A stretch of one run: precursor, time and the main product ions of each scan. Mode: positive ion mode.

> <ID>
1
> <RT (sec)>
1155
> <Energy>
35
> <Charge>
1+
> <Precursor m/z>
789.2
333.0 | 1000
495.1 | 176
318.1 | 167
465.1 | 167
656.9 | 157
375.1 | 118
627.1 | 78
626.5 | 42
771.4 | 38
770.3 | 31

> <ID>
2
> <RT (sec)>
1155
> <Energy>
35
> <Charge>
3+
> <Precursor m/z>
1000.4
985.6 | 1000
975.6 | 977
983.2 | 816
980.0 | 647
1316.9 | 568
970.0 | 518
964.0 | 438
920.8 | 430
1418.9 | 382
946.1 | 315
976.5 | 271
1308.2 | 264
969.4 | 264
915.4 | 240
966.4 | 240
951.6 | 227
1410.1 | 203
962.8 | 192
909.5 | 150
982.2 | 149
1369.9 | 148
983.8 | 143

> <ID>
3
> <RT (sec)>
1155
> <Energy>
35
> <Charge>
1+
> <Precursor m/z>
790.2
573.4 | 1000
387.4 | 502
744.9 | 448
674.2 | 406
627.1 | 373
747.8 | 353
715.3 | 351
773.0 | 321
284.5 | 283
732.4 | 265
627.8 | 241
403.2 | 203
613.9 | 203
574.5 | 200
762.4 | 199
763.1 | 196
731.2 | 193
630.3 | 182
465.1 | 179
236.2 | 177
368.0 | 166
386.2 | 165

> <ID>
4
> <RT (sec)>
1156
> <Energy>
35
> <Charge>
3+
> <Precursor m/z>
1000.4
985.7 | 1000
975.9 | 710
970.1 | 646
964.2 | 571
983.4 | 561
921.3 | 537
966.5 | 435
956.9 | 406
979.9 | 326
940.8 | 302
1317.4 | 257
951.6 | 255
960.5 | 231
976.8 | 217
1419.1 | 216
989.0 | 197
962.8 | 192
1307.8 | 182
945.1 | 157
910.1 | 154
980.6 | 144
915.3 | 142

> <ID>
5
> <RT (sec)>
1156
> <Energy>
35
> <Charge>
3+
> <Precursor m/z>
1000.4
982.8 | 1000
969.6 | 793
920.7 | 651
985.0 | 642
1316.3 | 613
975.5 | 558
963.7 | 523
945.7 | 498
985.8 | 440
913.5 | 337
1369.6 | 315
1307.6 | 288
940.1 | 287
951.5 | 258
1418.2 | 232
962.6 | 227
1426.5 | 220
970.4 | 217
979.3 | 196
1262.1 | 190
1317.1 | 188
954.7 | 187

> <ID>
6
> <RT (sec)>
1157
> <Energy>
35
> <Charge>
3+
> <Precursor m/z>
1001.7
976.3 | 1000
983.9 | 802
986.5 | 583
970.5 | 553
980.4 | 501
964.8 | 478
921.8 | 368
1317.8 | 336
985.9 | 311
952.4 | 279
940.9 | 228
961.0 | 221
966.7 | 219
946.6 | 214
1419.7 | 181
947.3 | 179
915.7 | 164
971.2 | 160
1371.1 | 158
921.0 | 153
962.9 | 149
967.5 | 147

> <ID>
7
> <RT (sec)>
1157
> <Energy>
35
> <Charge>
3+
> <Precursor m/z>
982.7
965.1 | 1000
964.4 | 630
957.6 | 629
967.5 | 585
1289.2 | 565
951.9 | 491
966.8 | 488
961.0 | 443
1391.2 | 421
961.9 | 416
959.1 | 407
1280.6 | 403
927.7 | 379
903.0 | 363
932.8 | 284
921.7 | 244
1290.0 | 243
1353.7 | 236
946.6 | 233
942.0 | 233
1409.0 | 221
1281.5 | 212

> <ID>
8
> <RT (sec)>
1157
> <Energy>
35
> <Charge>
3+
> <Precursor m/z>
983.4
965.5 | 1000
968.0 | 659
952.2 | 647
958.0 | 472
903.3 | 450
1290.3 | 336
961.8 | 313
1281.5 | 278
897.6 | 258
1392.2 | 258
946.0 | 254
942.9 | 232
962.4 | 216
948.7 | 164
891.4 | 156
922.7 | 144
945.2 | 143
959.4 | 138
946.7 | 138
928.1 | 137
964.6 | 137
928.8 | 135

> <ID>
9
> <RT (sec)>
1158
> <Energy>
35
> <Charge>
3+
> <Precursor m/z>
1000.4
964.2 | 1000
985.5 | 839
975.7 | 767
982.9 | 662
983.6 | 618
969.9 | 577
1317.0 | 530
937.4 | 506
940.7 | 503
966.7 | 474
946.6 | 471
979.7 | 450
960.7 | 412
915.3 | 345
951.8 | 322
957.1 | 302
907.6 | 296
921.0 | 285
988.8 | 276
980.4 | 264
1410.1 | 263
954.9 | 262

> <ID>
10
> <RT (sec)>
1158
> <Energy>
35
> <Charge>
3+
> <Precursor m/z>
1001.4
976.2 | 1000
986.0 | 966
970.4 | 787
983.6 | 747
964.4 | 592
980.0 | 507
921.5 | 427
940.7 | 368
966.9 | 300
915.6 | 294
980.7 | 279
946.8 | 277
1317.4 | 275
961.3 | 264
1318.1 | 219
963.0 | 219
931.8 | 212
1381.5 | 183
952.0 | 182
1309.0 | 181
953.4 | 173
941.5 | 172

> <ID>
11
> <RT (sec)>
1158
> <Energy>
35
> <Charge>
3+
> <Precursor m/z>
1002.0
976.5 | 1000
970.7 | 977
986.4 | 787
983.8 | 546
965.0 | 470
980.5 | 456
1318.3 | 429
921.8 | 412
947.1 | 375
984.4 | 276
961.3 | 270
967.3 | 268
1309.2 | 268
916.1 | 246
989.7 | 191
977.5 | 173
1420.4 | 173
978.3 | 167
941.1 | 142
958.0 | 139
981.2 | 135
953.5 | 122

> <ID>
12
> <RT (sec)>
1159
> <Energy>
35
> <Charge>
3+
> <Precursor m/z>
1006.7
990.9 | 1000
988.9 | 685
976.3 | 562
1056.7 | 304
1802.0 | 263
807.8 | 248
773.2 | 242
1358.2 | 224
881.9 | 213
1246.1 | 210
803.3 | 181
978.6 | 178
600.2 | 177
888.0 | 173
629.2 | 158
1497.6 | 140
695.3 | 135
550.0 | 130
985.6 | 129
1189.0 | 104
601.7 | 104
701.5 | 85

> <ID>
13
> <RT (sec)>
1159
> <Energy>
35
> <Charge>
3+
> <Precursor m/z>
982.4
965.0 | 1000
957.5 | 789
961.5 | 683
902.8 | 633
1289.7 | 631
897.0 | 604
951.9 | 585
967.4 | 568
958.6 | 559
927.6 | 432
1280.7 | 426
948.4 | 347
916.3 | 339
945.8 | 310
1374.1 | 302
1391.4 | 293
1281.4 | 287
1400.0 | 272
907.3 | 269
922.3 | 263
933.8 | 262
962.3 | 255

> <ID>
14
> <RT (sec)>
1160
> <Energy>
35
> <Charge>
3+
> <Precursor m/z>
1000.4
970.0 | 1000
975.7 | 956
979.7 | 743
983.3 | 633
985.5 | 580
1317.0 | 578
964.3 | 378
963.6 | 346
982.7 | 334
921.1 | 323
937.6 | 322
940.7 | 320
980.5 | 277
973.9 | 270
945.6 | 256
925.8 | 243
951.7 | 229
1381.1 | 216
1410.5 | 214
986.1 | 210
911.6 | 204
934.6 | 196

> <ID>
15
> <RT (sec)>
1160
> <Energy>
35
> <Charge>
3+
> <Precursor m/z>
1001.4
976.2 | 1000
970.3 | 731
986.2 | 711
984.1 | 593
983.2 | 499
964.5 | 395
980.2 | 388
1318.0 | 374
947.0 | 369
952.2 | 305
921.5 | 270
1419.6 | 264
966.9 | 263
985.5 | 249
1317.4 | 209
971.0 | 198
1308.7 | 197
965.3 | 195
940.7 | 179
1444.5 | 161
960.9 | 157
1417.0 | 144

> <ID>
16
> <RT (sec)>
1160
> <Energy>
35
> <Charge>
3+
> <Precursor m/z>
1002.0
976.6 | 1000
986.5 | 804
970.9 | 674
983.8 | 475
965.1 | 434
921.8 | 432
980.6 | 416
1317.7 | 322
1318.6 | 285
984.5 | 285
967.2 | 281
961.5 | 259
1309.5 | 245
946.7 | 244
941.4 | 218
978.1 | 213
1420.4 | 149
916.4 | 143
952.6 | 138
947.4 | 132
970.2 | 129
957.9 | 127

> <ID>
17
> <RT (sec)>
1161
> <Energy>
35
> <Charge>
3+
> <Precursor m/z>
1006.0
974.5 | 1000
972.7 | 924
744.6 | 803
970.1 | 774
989.2 | 755
963.4 | 598
734.0 | 550
954.8 | 544
921.4 | 475
1218.4 | 452
1519.2 | 336
1314.1 | 302
953.7 | 298
796.7 | 286
1323.2 | 262
595.4 | 240
892.3 | 231
931.0 | 213
556.8 | 208
988.0 | 202
646.0 | 192
940.2 | 186

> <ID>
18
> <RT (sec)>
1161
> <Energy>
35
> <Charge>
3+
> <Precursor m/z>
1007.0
989.6 | 1000
988.9 | 932
982.9 | 877
991.8 | 821
985.7 | 461
992.9 | 351
1404.6 | 330
915.1 | 326
941.7 | 308
952.2 | 297
976.4 | 297
829.4 | 294
1400.6 | 280
982.0 | 271
1391.7 | 252
974.5 | 246
979.0 | 245
957.9 | 244
1380.9 | 244
970.4 | 241
973.4 | 237
1073.0 | 224

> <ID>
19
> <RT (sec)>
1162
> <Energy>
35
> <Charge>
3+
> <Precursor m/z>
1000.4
975.7 | 1000
985.5 | 869
969.8 | 817
979.8 | 538
983.1 | 515
960.7 | 382
951.4 | 371
1317.0 | 369
921.0 | 323
963.7 | 258
976.9 | 217
955.0 | 209
946.0 | 190
1308.2 | 185
913.5 | 185
982.2 | 175
915.4 | 169
966.3 | 164
1316.4 | 164
1419.0 | 156
908.0 | 129
952.9 | 129

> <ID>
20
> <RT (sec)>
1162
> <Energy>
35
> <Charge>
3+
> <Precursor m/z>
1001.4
976.1 | 1000
970.4 | 832
983.6 | 728
986.0 | 689
980.4 | 362
964.3 | 348
921.3 | 302
1419.4 | 253
966.9 | 252
1317.7 | 250
979.7 | 201
947.0 | 172
1308.7 | 171
946.1 | 162
961.6 | 154
965.2 | 152
940.8 | 150
1300.0 | 135
952.1 | 125
957.9 | 124
915.2 | 121
916.0 | 110

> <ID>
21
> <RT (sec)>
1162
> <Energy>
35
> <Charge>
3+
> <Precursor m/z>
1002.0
976.6 | 1000
970.7 | 800
986.2 | 575
984.2 | 529
922.0 | 401
965.2 | 395
986.9 | 389
980.6 | 339
1317.8 | 298
961.4 | 238
964.5 | 237
967.0 | 224
916.0 | 208
989.7 | 207
983.6 | 187
952.3 | 182
947.0 | 180
1318.7 | 172
958.0 | 168
941.0 | 145
955.8 | 142
1419.8 | 138

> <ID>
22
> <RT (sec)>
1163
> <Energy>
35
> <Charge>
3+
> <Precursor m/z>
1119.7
1550.7 | 1000
578.1 | 752
1034.8 | 503
1101.6 | 458
942.0 | 406
548.3 | 346
796.3 | 292
1055.8 | 212
754.2 | 170
521.3 | 143

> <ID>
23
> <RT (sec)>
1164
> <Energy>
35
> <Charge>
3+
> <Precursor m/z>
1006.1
985.7 | 1000
957.3 | 721
983.5 | 630
1426.9 | 444
1465.5 | 362
1395.0 | 357
962.2 | 345
920.2 | 320
975.2 | 315
1160.0 | 260
1435.1 | 250
1404.1 | 234
1024.4 | 224
1212.3 | 208
757.6 | 159
1288.1 | 159
970.3 | 140
1216.9 | 133
1305.2 | 132
1425.0 | 125
884.0 | 115
1285.6 | 112

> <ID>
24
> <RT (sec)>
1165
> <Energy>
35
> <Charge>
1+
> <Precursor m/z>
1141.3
1082.6 | 1000
1083.6 | 479
1122.6 | 461
1123.7 | 160
1081.8 | 105
1011.6 | 56
1054.5 | 49

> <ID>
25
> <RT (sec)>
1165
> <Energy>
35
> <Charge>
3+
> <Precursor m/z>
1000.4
985.5 | 1000
975.6 | 927
969.9 | 757
979.8 | 659
1316.8 | 508
966.4 | 420
982.8 | 416
951.7 | 395
1418.8 | 323
960.6 | 311
963.8 | 293
964.4 | 271
1308.4 | 264
911.9 | 200
941.7 | 199
1372.3 | 190
983.5 | 179
1409.8 | 173
934.0 | 167
1335.1 | 161
934.8 | 156
957.3 | 155

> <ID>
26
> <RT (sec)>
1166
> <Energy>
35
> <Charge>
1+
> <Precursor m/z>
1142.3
1083.6 | 1000
1084.6 | 432
1123.6 | 342
1083.0 | 178
1124.7 | 101
1085.2 | 33

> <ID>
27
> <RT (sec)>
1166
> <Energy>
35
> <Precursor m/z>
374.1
356.3 | 1000
195.1 | 713
332.3 | 250
330.0 | 242
355.6 | 237
331.6 | 232
360.1 | 200
329.0 | 157
359.3 | 148
313.1 | 146
328.4 | 146
358.3 | 138
295.5 | 134
177.0 | 120
319.3 | 110
166.2 | 109
357.1 | 103
325.2 | 102
314.3 | 82
343.2 | 76
243.8 | 75
310.1 | 72

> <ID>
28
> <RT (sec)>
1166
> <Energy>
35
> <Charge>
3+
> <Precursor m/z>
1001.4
976.1 | 1000
983.6 | 807
985.9 | 783
970.6 | 535
921.3 | 415
964.5 | 390
951.8 | 337
1317.7 | 312
980.0 | 308
1419.2 | 284
961.0 | 268
966.7 | 260
1308.8 | 250
980.8 | 245
906.4 | 214
969.7 | 205
1416.9 | 196
1300.0 | 187
947.0 | 187
946.2 | 185
974.5 | 185
1420.1 | 171

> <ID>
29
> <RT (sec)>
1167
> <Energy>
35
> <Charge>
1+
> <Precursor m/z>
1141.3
1082.6 | 1000
1083.6 | 594
1122.6 | 434
1123.6 | 161
1081.8 | 141
1011.5 | 62
1112.5 | 54

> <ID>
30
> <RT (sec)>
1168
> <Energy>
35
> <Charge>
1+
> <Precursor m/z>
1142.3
1083.5 | 1000
1123.6 | 296
1084.6 | 234
1082.5 | 123
1124.5 | 54
1113.4 | 51
1055.6 | 34

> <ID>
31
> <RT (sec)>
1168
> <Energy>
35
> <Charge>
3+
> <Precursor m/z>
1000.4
975.7 | 1000
969.7 | 928
983.2 | 762
979.7 | 559
1316.8 | 553
985.3 | 531
964.1 | 502
1308.1 | 347
920.7 | 294
946.2 | 292
962.2 | 286
1419.0 | 278
956.7 | 271
940.1 | 233
915.0 | 232
966.5 | 221
951.9 | 198
960.4 | 189
954.8 | 184
890.1 | 178
947.3 | 174
980.6 | 170

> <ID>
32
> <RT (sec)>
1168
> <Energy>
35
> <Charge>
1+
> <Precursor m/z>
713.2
551.0 | 1000
695.0 | 866
639.9 | 839
583.1 | 812
533.2 | 807
324.4 | 802
373.0 | 792
549.9 | 748
350.2 | 690
599.5 | 559
682.9 | 513
597.4 | 466
375.5 | 437
296.2 | 426
581.2 | 402
315.2 | 399
672.7 | 385
370.9 | 365
245.5 | 355
558.5 | 347
396.1 | 327
561.3 | 324

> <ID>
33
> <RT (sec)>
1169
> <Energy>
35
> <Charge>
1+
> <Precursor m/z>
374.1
195.2 | 1000
356.2 | 312
177.2 | 201
194.1 | 131
307.8 | 117
286.3 | 101
357.0 | 96
181.2 | 90
284.4 | 89
122.2 | 81
303.3 | 67
336.0 | 66
339.0 | 64
210.9 | 64
342.2 | 61
365.3 | 58
156.5 | 55
262.4 | 42
196.2 | 42
317.1 | 42
245.1 | 39
164.4 | 39

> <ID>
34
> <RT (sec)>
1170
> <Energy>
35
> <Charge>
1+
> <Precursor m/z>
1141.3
1082.5 | 1000
1122.6 | 423
1083.6 | 340
1123.6 | 204
1010.9 | 45
1054.9 | 33
1112.6 | 31

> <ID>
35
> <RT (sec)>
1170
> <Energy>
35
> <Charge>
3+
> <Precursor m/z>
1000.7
985.5 | 1000
975.6 | 806
983.1 | 738
979.8 | 436
1316.6 | 411
969.9 | 381
960.6 | 285
940.3 | 247
951.7 | 240
966.7 | 221
915.2 | 209
963.9 | 185
896.2 | 184
971.4 | 166
946.0 | 151
968.9 | 151
921.3 | 147
977.1 | 145
901.9 | 134
911.8 | 126
1409.7 | 115
962.5 | 115

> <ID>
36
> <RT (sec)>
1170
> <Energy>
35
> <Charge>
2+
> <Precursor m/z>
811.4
736.8 | 1000
680.2 | 566
737.4 | 265
1165.5 | 199
681.0 | 173
788.3 | 164
793.6 | 150
722.7 | 134
666.2 | 126
1222.6 | 102
1164.5 | 98
789.0 | 94
1066.5 | 91
1221.7 | 52
1065.5 | 52
723.5 | 51
727.9 | 44
666.9 | 42
1166.6 | 41
738.0 | 37
308.3 | 36
794.5 | 33

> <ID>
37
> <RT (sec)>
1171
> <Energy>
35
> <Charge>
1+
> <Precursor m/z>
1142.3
1083.6 | 1000
1123.6 | 482
1084.6 | 329
1082.7 | 183
1124.6 | 145
1113.5 | 56
1012.5 | 32

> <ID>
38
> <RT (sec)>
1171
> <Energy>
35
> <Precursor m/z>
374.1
177.2 | 1000
356.3 | 998
163.9 | 235
314.4 | 217
365.0 | 209
359.4 | 195
203.0 | 185
331.1 | 184
332.1 | 176
317.0 | 161
298.4 | 145
196.3 | 130
235.2 | 118
184.0 | 116
181.0 | 115
315.4 | 106
328.2 | 104
360.3 | 99
195.2 | 99
199.1 | 98
338.2 | 86
339.1 | 85

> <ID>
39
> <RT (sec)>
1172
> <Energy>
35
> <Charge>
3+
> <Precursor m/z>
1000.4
975.7 | 1000
985.5 | 874
983.4 | 828
969.9 | 656
1316.8 | 560
921.0 | 479
979.8 | 407
964.5 | 311
946.5 | 291
951.6 | 266
915.2 | 247
966.5 | 237
1418.9 | 214
960.7 | 211
963.8 | 199
945.7 | 197
1416.3 | 194
1317.6 | 183
940.5 | 178
902.0 | 177
955.3 | 171
979.2 | 152

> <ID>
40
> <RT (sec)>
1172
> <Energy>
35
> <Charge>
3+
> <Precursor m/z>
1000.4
985.3 | 1000
975.4 | 866
979.9 | 606
1316.8 | 460
960.5 | 410
982.9 | 396
951.2 | 294
969.7 | 289
913.7 | 265
940.7 | 239
901.8 | 231
964.2 | 229
1443.2 | 224
896.1 | 220
970.3 | 215
925.2 | 210
1308.5 | 209
886.9 | 204
1211.6 | 203
966.0 | 203
1299.5 | 201
910.8 | 198

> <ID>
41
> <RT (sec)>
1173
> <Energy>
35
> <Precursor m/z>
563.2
533.6 | 1000
534.6 | 703
553.6 | 296
400.5 | 245
554.7 | 151
499.0 | 148
531.2 | 141
550.6 | 140
519.6 | 132
532.5 | 114
545.5 | 111
401.7 | 111
475.5 | 109
307.4 | 85
461.1 | 78
450.6 | 77
522.2 | 73
490.9 | 72
294.1 | 67
458.3 | 65
388.9 | 65
522.9 | 64

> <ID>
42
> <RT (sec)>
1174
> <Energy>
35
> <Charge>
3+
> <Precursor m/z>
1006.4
991.1 | 1000
988.7 | 676
985.5 | 643
926.5 | 583
981.3 | 469
969.5 | 388
975.4 | 342
1303.2 | 290
989.3 | 278
964.0 | 260
920.7 | 258
960.3 | 236
1315.1 | 218
943.6 | 184
1444.9 | 172
951.8 | 160
965.9 | 159
1294.5 | 153
915.3 | 153
977.0 | 151
1314.3 | 147
1212.2 | 144

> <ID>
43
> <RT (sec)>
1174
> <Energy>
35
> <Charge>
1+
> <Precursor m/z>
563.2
533.5 | 1000
475.1 | 437
534.4 | 386
531.9 | 173
483.9 | 149
476.0 | 145
432.5 | 125
401.2 | 118
545.2 | 85
498.2 | 78
207.3 | 77
501.3 | 75
472.8 | 75
550.1 | 70
496.3 | 70
554.1 | 67
464.8 | 55
224.9 | 54
466.9 | 48
210.6 | 45
536.6 | 44
540.3 | 43

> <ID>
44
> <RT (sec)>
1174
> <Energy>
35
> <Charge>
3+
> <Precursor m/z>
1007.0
989.2 | 1000
991.6 | 721
981.6 | 607
985.8 | 438
970.0 | 412
926.9 | 336
975.5 | 315
976.1 | 218
921.2 | 217
964.4 | 153
966.4 | 151
1304.0 | 141
972.4 | 136
946.4 | 132
940.6 | 124
980.2 | 124
957.9 | 121
1389.8 | 114
982.8 | 109
1444.6 | 108
1212.7 | 107
1294.8 | 102

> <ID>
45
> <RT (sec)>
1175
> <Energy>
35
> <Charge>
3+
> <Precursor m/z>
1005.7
990.8 | 1000
1314.0 | 830
974.8 | 777
969.1 | 730
1302.6 | 693
984.9 | 669
988.3 | 638
963.3 | 631
966.0 | 573
926.1 | 506
962.1 | 406
980.7 | 391
949.2 | 388
971.8 | 345
1431.3 | 343
975.5 | 338
956.8 | 327
907.5 | 309
947.4 | 304
982.7 | 297
1154.4 | 290
967.9 | 289

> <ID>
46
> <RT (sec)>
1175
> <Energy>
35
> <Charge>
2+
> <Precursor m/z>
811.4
736.9 | 1000
680.2 | 359
788.5 | 197
680.9 | 159
1165.5 | 130
666.2 | 102
793.6 | 99
1222.5 | 71
1164.4 | 67
722.7 | 64
1066.4 | 59
1166.6 | 55
723.4 | 44
667.0 | 36
1221.6 | 35
737.9 | 34
1065.4 | 33
728.4 | 31
995.4 | 31

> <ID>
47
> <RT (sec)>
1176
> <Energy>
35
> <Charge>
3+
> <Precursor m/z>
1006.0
988.6 | 1000
990.8 | 891
926.4 | 697
984.9 | 628
981.0 | 483
974.7 | 344
975.4 | 315
979.6 | 306
968.9 | 266
1395.8 | 256
969.8 | 253
1426.9 | 250
963.9 | 245
1303.3 | 241
962.2 | 225
1444.4 | 225
901.4 | 218
951.2 | 214
954.2 | 212
965.9 | 212
911.5 | 210
919.9 | 204

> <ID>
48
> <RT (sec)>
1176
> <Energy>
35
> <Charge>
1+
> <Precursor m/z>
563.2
533.6 | 1000
554.1 | 367
475.8 | 236
401.2 | 224
432.3 | 194
400.2 | 184
545.2 | 180
534.4 | 178
531.3 | 152
371.7 | 145
532.5 | 140
207.0 | 104
385.0 | 101
547.8 | 98
495.9 | 97
419.1 | 92
183.2 | 72
442.4 | 71
552.6 | 71
525.1 | 68
535.0 | 59
546.3 | 57

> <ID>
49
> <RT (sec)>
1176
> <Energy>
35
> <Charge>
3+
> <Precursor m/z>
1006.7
989.0 | 1000
991.3 | 632
975.8 | 460
985.7 | 443
981.6 | 442
969.9 | 400
926.7 | 368
983.2 | 259
1436.2 | 196
920.9 | 185
1303.7 | 159
979.8 | 152
966.6 | 147
945.6 | 136
1294.6 | 125
963.7 | 119
972.0 | 116
959.2 | 112
964.5 | 112
941.5 | 103
956.7 | 102
915.4 | 99

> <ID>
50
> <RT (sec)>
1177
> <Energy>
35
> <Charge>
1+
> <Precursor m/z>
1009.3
987.6 | 1000
948.5 | 650
874.9 | 498
969.5 | 314
992.8 | 310
946.4 | 298
983.3 | 297
930.9 | 292
867.1 | 244
961.6 | 220
940.2 | 217
524.0 | 203
997.0 | 198
706.3 | 138
883.5 | 125
988.5 | 122
816.0 | 116
951.3 | 100
811.5 | 91
990.6 | 88
989.3 | 75
355.3 | 52

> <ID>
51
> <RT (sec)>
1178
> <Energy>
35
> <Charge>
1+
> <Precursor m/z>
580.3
367.2 | 1000
368.3 | 980
548.2 | 490
562.2 | 352
547.3 | 302
550.7 | 280
336.5 | 246
496.3 | 188
195.3 | 183
563.1 | 180
335.2 | 179
404.1 | 157
542.9 | 149
448.2 | 146
451.1 | 146
207.1 | 125
461.5 | 117
436.4 | 112
515.1 | 112
338.8 | 96
224.7 | 94
491.6 | 94

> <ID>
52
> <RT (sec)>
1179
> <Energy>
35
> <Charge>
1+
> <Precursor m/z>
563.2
533.8 | 1000
534.6 | 476
554.1 | 313
475.1 | 283
472.9 | 271
545.2 | 254
532.1 | 243
441.5 | 214
460.5 | 161
400.9 | 127
385.1 | 125
549.5 | 118
476.4 | 98
207.0 | 98
498.6 | 94
432.8 | 89
518.5 | 83
401.5 | 77
432.2 | 76
458.6 | 74
484.8 | 67
281.4 | 63

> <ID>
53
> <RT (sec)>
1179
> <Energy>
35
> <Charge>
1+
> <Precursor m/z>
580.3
367.2 | 1000
368.2 | 525
195.2 | 459
548.4 | 344
336.1 | 341
562.2 | 301
547.3 | 291
550.4 | 285
551.7 | 237
570.0 | 235
400.0 | 219
451.2 | 214
397.2 | 155
449.2 | 152
514.0 | 151
185.3 | 137
192.3 | 129
535.4 | 126
541.3 | 125
528.5 | 125
490.6 | 123
340.5 | 109

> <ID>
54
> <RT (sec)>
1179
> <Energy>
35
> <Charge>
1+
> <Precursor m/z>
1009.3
836.2 | 1000
869.4 | 627
973.6 | 495
347.1 | 421
993.9 | 314
508.9 | 227
937.3 | 220
685.8 | 212
745.2 | 166
861.7 | 126
639.5 | 110
829.3 | 110
309.1 | 107
350.5 | 105
509.5 | 98
796.1 | 66
929.4 | 60

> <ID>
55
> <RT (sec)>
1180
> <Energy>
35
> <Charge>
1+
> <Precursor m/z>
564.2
534.5 | 1000
476.1 | 418
549.0 | 154
402.2 | 137
483.1 | 103
532.0 | 102
386.1 | 99
432.4 | 89
385.4 | 89
430.9 | 82
506.3 | 77
514.7 | 75
501.7 | 73
443.0 | 69
405.2 | 66
417.1 | 65
476.9 | 64
546.2 | 64
493.0 | 63
228.5 | 60
548.0 | 58
546.9 | 49

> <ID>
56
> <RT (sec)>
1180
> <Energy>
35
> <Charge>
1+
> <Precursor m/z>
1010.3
986.8 | 1000
970.2 | 971
305.2 | 765
941.1 | 701
992.2 | 616
910.9 | 613
989.0 | 303
955.5 | 245
985.1 | 203
509.9 | 160
783.4 | 94
514.6 | 45

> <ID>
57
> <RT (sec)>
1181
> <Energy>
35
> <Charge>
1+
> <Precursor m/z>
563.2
534.0 | 1000
553.9 | 302
531.8 | 201
485.2 | 194
475.2 | 184
544.2 | 152
554.8 | 129
207.2 | 121
483.7 | 109
545.1 | 103
432.8 | 87
386.1 | 80
225.2 | 76
307.3 | 65
387.0 | 64
450.8 | 56
165.1 | 55
428.9 | 52
542.1 | 52
179.2 | 48
400.2 | 47
381.1 | 44

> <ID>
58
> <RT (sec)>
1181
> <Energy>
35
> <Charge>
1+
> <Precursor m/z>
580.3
368.4 | 1000
367.3 | 669
544.1 | 504
563.9 | 465
554.0 | 399
449.3 | 364
562.1 | 362
195.4 | 341
499.2 | 262
196.4 | 257
547.3 | 238
565.9 | 203
562.8 | 196
570.7 | 191
384.3 | 188
550.4 | 188
335.3 | 161
531.4 | 147
441.4 | 146
519.7 | 134
194.7 | 126
565.1 | 126

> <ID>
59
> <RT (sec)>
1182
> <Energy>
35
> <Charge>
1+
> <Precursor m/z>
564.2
534.7 | 1000
475.9 | 934
509.7 | 545
546.2 | 509
207.3 | 486
542.8 | 437
401.4 | 400
555.1 | 360
517.5 | 323
511.1 | 282
532.8 | 271
473.6 | 253
554.4 | 252
399.4 | 234
467.3 | 229
528.6 | 219
513.9 | 205
449.0 | 197
263.2 | 195
418.3 | 185
474.6 | 183
483.0 | 180

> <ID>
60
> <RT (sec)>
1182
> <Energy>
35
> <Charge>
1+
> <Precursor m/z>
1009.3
942.9 | 1000
993.2 | 869
990.8 | 482
844.2 | 432
829.3 | 211

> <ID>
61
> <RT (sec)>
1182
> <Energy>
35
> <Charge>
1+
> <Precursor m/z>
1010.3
960.9 | 1000
822.8 | 978
722.5 | 633
992.4 | 539
834.7 | 497
558.3 | 293
850.4 | 246
942.1 | 211

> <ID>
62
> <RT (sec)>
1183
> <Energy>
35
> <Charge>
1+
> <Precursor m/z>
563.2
533.5 | 1000
534.5 | 418
545.1 | 314
531.5 | 197
401.1 | 162
449.7 | 158
475.5 | 132
400.2 | 123
554.0 | 122
384.4 | 119
503.2 | 114
553.0 | 107
343.9 | 103
499.2 | 103
433.0 | 85
546.9 | 81
484.0 | 81
551.9 | 80
497.7 | 78
210.3 | 76
474.8 | 73
485.4 | 73

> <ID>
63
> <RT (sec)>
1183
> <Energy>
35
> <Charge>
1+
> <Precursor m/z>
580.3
368.2 | 1000
367.3 | 895
548.1 | 603
562.3 | 530
336.3 | 383
499.8 | 307
209.3 | 296
563.3 | 283
521.3 | 235
440.8 | 230
237.2 | 195
395.0 | 166
570.7 | 154
338.1 | 134
425.2 | 130
552.9 | 128
502.2 | 111
335.0 | 104
410.9 | 98
398.3 | 93
449.4 | 92
448.7 | 90

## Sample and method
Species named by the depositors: Spinacia oleracea
Acquired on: LTQ-FT (Thermo Fisher Scientific)
Sample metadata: tissue: leaf; organism: Spinacia oleracea; cultivar: Kurohaminstarland
Dataset: Comparison of leaf metabolites among spinach varieties
Accession: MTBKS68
